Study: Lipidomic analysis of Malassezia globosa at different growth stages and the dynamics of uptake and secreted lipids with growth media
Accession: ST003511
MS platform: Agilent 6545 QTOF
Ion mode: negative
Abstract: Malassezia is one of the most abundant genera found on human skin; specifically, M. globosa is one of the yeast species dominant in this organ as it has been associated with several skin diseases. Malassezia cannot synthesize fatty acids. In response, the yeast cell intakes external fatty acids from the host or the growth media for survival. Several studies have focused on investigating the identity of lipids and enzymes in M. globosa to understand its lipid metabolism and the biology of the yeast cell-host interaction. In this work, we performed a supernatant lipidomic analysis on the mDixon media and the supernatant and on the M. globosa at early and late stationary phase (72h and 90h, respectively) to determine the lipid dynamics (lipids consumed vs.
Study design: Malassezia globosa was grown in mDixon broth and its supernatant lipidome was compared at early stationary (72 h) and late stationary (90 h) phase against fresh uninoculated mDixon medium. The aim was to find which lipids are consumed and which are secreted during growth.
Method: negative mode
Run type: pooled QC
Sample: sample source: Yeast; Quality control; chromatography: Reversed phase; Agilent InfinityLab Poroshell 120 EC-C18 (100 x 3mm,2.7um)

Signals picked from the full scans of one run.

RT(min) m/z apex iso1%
12.71 207.012 1.0e3 -
12.73 473.311 1.0e3 -
12.74 558.333 1.8e3 -
12.74 697.505 1.9e3 40
12.74 218.928 1.8e3 -
12.74 177.001 1.1e3 -
12.75 559.329 1.5e3 -
12.76 673.523 1.2e3 -
12.78 105.017 1.5e3 -
12.80 104.997 1.9e3 -
12.83 113.003 1.7e3 -
12.84 156.014 1.3e3 -
12.87 128.999 1.3e3 -
12.89 159.021 1.1e3 -
12.89 145.049 1.0e3 -
12.89 247.027 1.1e3 -
12.90 119.025 1.1e3 -
12.92 220.027 1.0e3 -
12.93 723.520 1.2e3 -
12.93 517.322 1.0e3 -
12.97 247.024 1.4e3 -
13.00 139.007 1.2e3 -
13.01 206.014 1.2e3 -
13.03 249.021 1.7e3 -
13.03 161.005 1.3e3 -
13.03 245.030 1.1e3 -
13.05 629.517 2.0e3 49
13.05 489.315 1.8e3 -
13.05 247.025 1.6e3 -
13.06 116.929 1.3e3 -
13.08 115.920 2.6e3 -
13.08 160.011 1.1e3 -
13.12 177.001 1.2e3 -
13.13 129.021 2.0e3 -
13.14 955.971 1.9e3 -
13.14 247.022 1.1e3 -
13.14 429.301 1.1e3 -
13.14 102.005 1.1e3 -
13.15 235.023 1.2e3 -
13.17 175.021 1.7e3 -
13.18 1026.164 1.3e3 92
13.18 128.998 1.1e3 -
13.19 1025.162 1.0e3 -
13.20 803.108 1.1e3 -
13.20 103.002 1.9e3 -
13.21 170.833 1.4e3 -
13.22 983.993 1.1e3 -
13.23 1049.237 1.3e3 -
13.23 937.238 1.2e3 -
13.23 1035.240 1.5e3 80
13.23 182.988 1.2e3 -
13.24 979.231 1.1e3 92
13.24 935.240 1.3e3 76
13.25 1004.231 2.6e3 -
13.25 1034.239 2.5e3 -
13.25 1033.242 2.2e3 -
13.25 1050.235 1.3e3 73
13.25 1008.228 2.7e3 47
13.25 1032.242 1.2e3 -
13.25 109.041 1.0e3 -
13.26 190.019 1.7e3 -
13.27 207.011 1.2e3 -
13.28 473.401 1.6e3 37
13.29 337.207 1.0e3 -
13.30 116.025 1.4e3 -
13.30 219.011 1.0e3 -
13.31 143.901 2.4e3 -
13.31 159.022 1.1e3 -
13.32 959.241 1.8e3 72
13.34 961.242 1.2e3 -
13.35 149.004 1.5e3 -
13.36 125.899 1.2e3 -
13.36 1121.256 1.0e3 105
13.37 239.060 2.2e3 -
13.37 804.108 1.6e3 -
13.37 1123.257 1.2e3 58
13.37 1124.254 1.1e3 -
13.38 803.108 2.0e3 -
13.38 805.107 1.4e3 54
13.38 223.029 1.4e3 -
13.38 139.007 1.4e3 -
13.38 313.080 2.4e3 -
13.38 1092.247 1.2e3 -
13.39 489.315 1.9e3 29
13.43 147.009 2.3e3 -
13.44 218.928 1.2e3 -
13.45 148.008 1.3e3 -
13.45 233.029 1.2e3 -
13.46 247.061 1.2e3 -
13.46 532.319 1.0e3 -
13.48 175.021 2.0e3 -
13.50 123.902 1.3e3 -
13.50 558.332 1.3e3 -
13.51 136.862 1.0e3 -
13.53 132.923 1.6e3 -
13.53 173.011 1.1e3 -
13.54 128.002 1.1e3 -
13.58 451.295 1.0e3 -
13.59 231.012 1.2e3 -
13.63 173.010 1.2e3 -
